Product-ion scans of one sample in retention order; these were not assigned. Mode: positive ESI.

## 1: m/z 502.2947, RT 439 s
• 397.242 30
• 398.248 8
• 415.253 61
• 416.257 15
• 433.262 78
• 434.268 26
• 435.268 4
• 451.274 100
• 452.277 35
• 453.277 4

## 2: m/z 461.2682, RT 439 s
• 165.094 5
• 397.243 56
• 398.245 14
• 415.252 80
• 416.258 31
• 433.264 100
• 434.263 23
• 435.265 11
• 451.272 88
• 452.278 22
• 453.273 5

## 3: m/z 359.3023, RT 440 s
• 67.054 17
• 69.070 11
• 79.054 16
• 81.070 43
• 91.055 21
• 93.070 39
• 95.086 81
• 105.070 17
• 107.085 100
• 108.089 9
• 109.102 63
• 119.086 32
• 121.101 80
• 123.117 12
• 131.086 12
• 133.102 26
• 135.116 79
• 136.121 12
• 145.103 12
• 147.117 25
• 149.132 55
• 159.116 9
• 161.133 21
• 163.149 15
• 177.128 9
• 177.165 12
• 201.167 9
• 203.179 12

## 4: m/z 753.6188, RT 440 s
• 149.133 8
• 163.149 6
• 177.164 7
• 191.179 4
• 195.138 6
• 209.153 5
• 223.169 4
• 249.184 6
• 263.201 5
• 323.273 9
• 341.284 18
• 342.286 6
• 359.295 100
• 360.299 29

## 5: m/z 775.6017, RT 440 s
• 359.294 17
• 360.300 8
• 399.287 100
• 400.291 21
• 755.525 7
• 756.531 4
• 773.536 7

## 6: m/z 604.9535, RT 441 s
• 81.069 11
• 83.085 8
• 109.101 15
• 135.081 5
• 135.116 11
• 149.133 16
• 163.149 9
• 177.163 12
• 181.122 11
• 195.137 9
• 203.177 5
• 217.193 5
• 235.173 6
• 237.187 5
• 245.231 5
• 249.185 7
• 301.157 6
• 323.272 9
• 341.282 11
• 357.280 17
• 359.295 100
• 360.297 44
• 361.297 5
• 387.274 5
• 397.237 7
• 415.256 20
• 433.266 19
• 434.262 8

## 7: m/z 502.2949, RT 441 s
• 397.242 26
• 398.246 9
• 415.254 54
• 416.255 16
• 433.263 79
• 434.266 21
• 435.270 5
• 451.273 100
• 452.277 27
• 453.276 5
• 469.286 5

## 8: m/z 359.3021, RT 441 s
• 67.054 29
• 79.055 27
• 81.070 46
• 93.070 45
• 95.086 99
• 105.070 27
• 107.086 46
• 108.089 9
• 109.101 55
• 119.086 10
• 121.102 100
• 123.119 14
• 131.087 13
• 133.102 29
• 135.117 55
• 145.102 9
• 147.116 25
• 149.133 59
• 151.113 11
• 159.116 11
• 161.133 21
• 163.147 30
• 173.132 11
• 177.130 14
• 177.165 17
• 187.148 12
• 189.164 16
• 195.138 13

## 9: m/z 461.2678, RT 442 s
• 81.072 7
• 82.947 6
• 95.087 4
• 105.067 5
• 109.098 6
• 173.129 4
• 397.242 52
• 398.247 17
• 415.252 76
• 416.252 23
• 433.262 82
• 434.264 29
• 435.274 7
• 451.272 100
• 452.278 25
• 453.270 7
• 455.269 4

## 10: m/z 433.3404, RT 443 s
• 105.068 4
• 121.100 6
• 133.102 5
• 135.116 6
• 145.100 5
• 147.118 13
• 159.117 5
• 161.133 19
• 173.131 10
• 201.163 5
• 255.212 100
• 256.214 14
• 273.222 48
• 274.227 11
• 415.326 6

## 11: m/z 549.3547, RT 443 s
• 180.105 10
• 257.164 100
• 258.169 20

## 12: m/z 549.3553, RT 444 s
• 180.102 12
• 257.165 100
• 258.170 22

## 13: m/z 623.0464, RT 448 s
• 125.992 7
• 289.944 5
• 331.953 10
• 391.979 4
• 393.968 17
• 413.979 9
• 415.975 11
• 455.982 12
• 457.982 5
• 475.993 19
• 477.988 34
• 494.002 4
• 540.005 100
• 541.009 12
• 558.014 27

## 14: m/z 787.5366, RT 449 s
• 413.242 43
• 414.245 15
• 431.244 56
• 432.253 13
• 433.260 8
• 435.155 8
• 449.258 100
• 450.261 51
• 453.243 9

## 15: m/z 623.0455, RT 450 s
• 125.992 4
• 291.937 6
• 331.957 6
• 351.961 5
• 393.972 13
• 413.979 9
• 415.971 15
• 455.987 18
• 475.995 15
• 477.990 26
• 540.006 100
• 541.008 10
• 558.017 28

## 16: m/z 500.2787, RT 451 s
• 280.917 5
• 413.238 42
• 415.258 8
• 431.246 60
• 432.248 22
• 449.258 100
• 450.261 21
• 451.266 19
• 481.165 5

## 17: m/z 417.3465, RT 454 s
• 85.064 7
• 137.060 100
• 138.065 10
• 161.095 6
• 253.190 6
• 269.083 6
• 321.210 21
• 339.219 28
• 340.224 7
• 358.226 5

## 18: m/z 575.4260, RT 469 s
• 236.917 100
• 557.366 98

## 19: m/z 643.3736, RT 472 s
• 253.085 12
• 413.266 100
• 414.270 21
• 431.273 12

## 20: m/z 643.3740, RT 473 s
• 253.085 9
• 413.267 100
• 414.270 28
• 431.282 9
• 432.280 5

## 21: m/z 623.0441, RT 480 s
• 331.953 8
• 333.952 6
• 351.964 7
• 393.968 13
• 413.977 11
• 415.971 8
• 455.987 12
• 457.982 4
• 476.001 21
• 477.990 34
• 478.997 4
• 540.008 100
• 541.008 13
• 558.016 32

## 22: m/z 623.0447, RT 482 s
• 289.947 8
• 290.932 7
• 329.958 5
• 331.959 8
• 351.958 7
• 393.967 19
• 395.963 4
• 413.980 12
• 415.976 12
• 455.990 18
• 457.990 5
• 475.991 19
• 477.991 36
• 540.008 100
• 541.009 11
• 558.015 35

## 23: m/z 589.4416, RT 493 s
• 163.147 66
• 178.129 28
• 185.099 51
• 193.122 43
• 357.277 100
• 358.279 39
• 376.843 29
• 389.124 33
• 519.270 38

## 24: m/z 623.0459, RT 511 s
• 289.942 7
• 290.925 5
• 331.952 8
• 373.962 5
• 393.969 22
• 395.256 27
• 395.966 5
• 396.261 5
• 413.976 11
• 415.966 9
• 455.983 14
• 457.977 5
• 475.993 26
• 477.990 43
• 540.005 100
• 541.014 10
• 558.017 33

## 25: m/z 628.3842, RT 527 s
• 253.085 48
• 254.087 10
• 375.081 6
• 397.273 100
• 398.272 27
• 415.282 7
• 625.027 12

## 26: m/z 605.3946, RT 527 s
• 161.132 7
• 167.107 5
• 181.125 5
• 185.096 20
• 195.139 6
• 215.180 6
• 221.159 6
• 231.098 10
• 235.167 7
• 261.188 5
• 275.202 7
• 289.220 5
• 311.271 5
• 321.259 6
• 339.274 14
• 357.278 100
• 358.284 27
• 603.450 7

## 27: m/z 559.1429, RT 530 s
• 221.115 55
• 357.065 100

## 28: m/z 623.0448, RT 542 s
• 289.944 5
• 329.962 5
• 351.957 6
• 393.966 14
• 413.976 10
• 414.977 5
• 415.974 12
• 455.990 16
• 475.993 16
• 477.989 38
• 540.006 100
• 541.010 15
• 558.017 37
• 559.019 6

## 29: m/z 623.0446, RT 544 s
• 269.936 5
• 290.932 5
• 331.953 9
• 351.964 9
• 353.955 5
• 393.975 13
• 395.961 5
• 413.974 12
• 415.976 20
• 455.987 15
• 475.992 29
• 477.991 35
• 478.985 8
• 494.008 6
• 540.006 100
• 541.009 14
• 558.018 17

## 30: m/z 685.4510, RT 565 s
• 182.897 92
• 226.944 100
• 284.815 88

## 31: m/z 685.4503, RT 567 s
• 184.892 100
• 242.845 91
• 284.815 70

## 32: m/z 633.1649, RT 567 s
• 85.065 58
• 175.033 65
• 342.771 58
• 355.071 78
• 357.073 100
• 426.740 65
• 630.519 77

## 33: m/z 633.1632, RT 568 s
• 80.949 21
• 223.062 57
• 224.070 18
• 225.033 17
• 225.063 23
• 281.052 19
• 285.010 29
• 286.008 27
• 301.054 23
• 355.073 46
• 356.077 35
• 357.067 100
• 358.065 52
• 359.061 16
• 361.027 23

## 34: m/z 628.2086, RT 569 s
• 73.046 13
• 80.946 5
• 91.053 4
• 149.046 8
• 207.032 6
• 223.062 55
• 224.065 9
• 225.046 11
• 226.044 5
• 227.038 6
• 266.806 4
• 267.007 12
• 281.052 18
• 282.053 15
• 285.013 29
• 286.011 5
• 297.083 13
• 299.061 33
• 341.029 6
• 355.070 100
• 356.069 28
• 357.065 27
• 359.028 14
• 360.023 5
• 371.103 32
• 372.101 11
• 429.081 13

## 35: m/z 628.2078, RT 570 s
• 73.048 6
• 149.045 6
• 167.056 10
• 184.888 9
• 223.063 45
• 224.066 13
• 225.045 14
• 226.074 6
• 267.001 12
• 268.821 7
• 281.052 13
• 285.011 34
• 286.013 14
• 299.061 26
• 300.073 16
• 319.118 5
• 341.017 12
• 342.014 9
• 355.070 100
• 356.068 39
• 357.072 13
• 359.028 19
• 371.100 25
• 429.083 7

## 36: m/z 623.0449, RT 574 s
• 289.945 6
• 329.959 7
• 331.953 9
• 351.961 11
• 393.971 10
• 413.971 7
• 415.973 10
• 455.988 18
• 456.991 5
• 475.990 16
• 477.989 33
• 478.992 8
• 540.007 100
• 541.011 12
• 558.017 40
• 559.016 8

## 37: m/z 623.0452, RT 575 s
• 125.991 5
• 331.956 8
• 351.960 8
• 353.954 5
• 373.960 4
• 393.968 21
• 413.974 12
• 415.973 11
• 455.990 19
• 457.982 5
• 475.993 13
• 477.990 40
• 478.990 5
• 540.007 100
• 541.008 13
• 558.018 34

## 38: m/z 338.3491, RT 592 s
• 67.054 20
• 69.070 100
• 71.085 26
• 72.081 16
• 79.054 37
• 81.070 41
• 83.086 97
• 86.061 14
• 86.096 21
• 91.054 17
• 93.071 55
• 95.085 73
• 97.064 67
• 97.102 82
• 100.076 53
• 107.085 33
• 109.100 28
• 111.080 53
• 111.117 31
• 114.091 35
• 121.101 39
• 123.117 21
• 125.097 30
• 135.117 42
• 139.112 15
• 149.133 25
• 163.148 15
• 296.332 17

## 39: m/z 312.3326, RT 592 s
• 69.072 41
• 71.088 12
• 74.060 24
• 83.086 14
• 88.075 100
• 97.101 23
• 100.077 16
• 102.091 74
• 109.101 19
• 116.107 30
• 121.100 25
• 130.121 31
• 214.224 12
• 268.298 13

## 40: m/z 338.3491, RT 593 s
• 67.055 17
• 69.070 94
• 71.086 24
• 79.054 45
• 81.070 62
• 83.050 16
• 83.086 100
• 85.101 16
• 86.060 31
• 91.054 18
• 93.070 61
• 95.085 89
• 97.065 63
• 97.101 82
• 100.076 48
• 107.085 58
• 109.101 35
• 111.080 41
• 111.117 20
• 114.091 41
• 121.101 63
• 125.096 37
• 128.107 14
• 135.117 64
• 139.112 17
• 142.123 16
• 149.132 29
• 163.147 17

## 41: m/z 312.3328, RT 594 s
• 69.071 100
• 74.060 57
• 83.049 29
• 86.058 26
• 86.095 35
• 88.077 90
• 95.084 37
• 102.091 90
• 111.083 39
• 116.108 50
• 135.116 30
• 144.139 29
• 158.151 32
• 186.187 64

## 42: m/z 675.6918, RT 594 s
• 97.102 7
• 111.116 5
• 114.090 4
• 121.101 4
• 149.131 4
• 226.217 5
• 303.303 15
• 304.307 5
• 321.315 29
• 322.315 5
• 338.343 100
• 339.344 28

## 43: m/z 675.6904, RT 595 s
• 97.101 6
• 111.117 5
• 114.092 5
• 121.101 4
• 135.118 4
• 149.131 6
• 303.305 14
• 321.316 29
• 322.320 7
• 338.342 100
• 339.346 25

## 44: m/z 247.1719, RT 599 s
• 59.929 6
• 66.034 10
• 83.060 9
• 119.963 6
• 124.087 100
• 125.090 16
• 148.088 16
• 165.114 10

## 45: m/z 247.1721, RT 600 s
• 66.035 12
• 83.062 10
• 107.061 14
• 124.086 100
• 125.090 6
• 148.087 24
• 230.895 6

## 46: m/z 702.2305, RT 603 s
• 147.064 7
• 195.105 7
• 223.063 20
• 223.949 6
• 224.068 6
• 267.000 8
• 281.051 22
• 282.048 6
• 283.045 6
• 287.006 8
• 297.084 11
• 299.067 14
• 341.018 12
• 355.069 100
• 356.067 32
• 357.064 18
• 359.028 25
• 360.031 15
• 360.321 7
• 361.048 8
• 368.797 6
• 371.100 27
• 372.103 17
• 373.082 9
• 429.089 23
• 431.082 12
• 446.723 7
• 447.118 6

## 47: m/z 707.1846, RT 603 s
• 73.047 20
• 80.948 65
• 107.966 20
• 167.060 20
• 184.890 20
• 223.062 31
• 225.049 23
• 281.047 31
• 299.057 36
• 300.064 43
• 301.058 33
• 315.206 21
• 341.021 23
• 355.069 73
• 356.071 100
• 357.069 85
• 358.063 20
• 359.029 43
• 360.029 33
• 361.024 26
• 362.022 42
• 363.024 21
• 373.102 41
• 431.086 34
• 495.265 24
• 607.393 32
• 608.394 23
• 703.547 26

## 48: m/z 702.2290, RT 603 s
• 73.046 6
• 80.948 8
• 223.062 46
• 223.094 6
• 224.066 13
• 225.044 11
• 226.043 6
• 281.050 17
• 282.056 6
• 285.010 27
• 297.078 14
• 299.063 21
• 300.064 22
• 341.018 10
• 342.033 8
• 355.070 100
• 356.069 30
• 357.066 18
• 359.029 31
• 360.022 11
• 361.028 6
• 371.103 43
• 372.098 12
• 429.089 50
• 430.087 10
• 431.085 16
• 445.121 9
• 446.112 6

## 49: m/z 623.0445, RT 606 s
• 331.957 7
• 353.957 8
• 391.973 5
• 393.970 14
• 413.978 10
• 415.974 8
• 455.987 16
• 457.985 7
• 475.995 14
• 477.993 40
• 478.998 6
• 540.007 100
• 541.009 13
• 542.012 5
• 558.015 37

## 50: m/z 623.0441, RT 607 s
• 125.993 5
• 289.945 6
• 290.929 8
• 329.954 5
• 331.953 9
• 351.961 6
• 353.956 8
• 393.972 21
• 413.976 14
• 415.975 9
• 455.986 15
• 457.992 7
• 475.994 23
• 477.988 45
• 478.983 5
• 540.007 100
• 541.012 10
• 558.018 39
• 559.013 5

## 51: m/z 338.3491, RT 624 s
• 67.056 21
• 69.070 82
• 71.086 23
• 72.080 19
• 79.054 31
• 81.070 75
• 83.049 25
• 83.085 90
• 84.089 18
• 85.101 17
• 86.060 43
• 91.055 22
• 93.070 52
• 95.086 65
• 97.065 58
• 97.101 47
• 100.076 44
• 107.086 100
• 109.101 58
• 111.079 32
• 114.091 43
• 121.101 63
• 125.096 35
• 135.117 46
• 142.121 34
• 149.133 34
• 163.147 30
• 303.304 29

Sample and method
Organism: Homo sapiens
Instrument: maXis
Preparation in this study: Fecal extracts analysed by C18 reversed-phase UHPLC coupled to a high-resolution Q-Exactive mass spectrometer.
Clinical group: Crohn's disease
Material: feces
Study: IBD Severity Part 2 Human Samples
Keywords: Human, IBD, Fecal, Serum
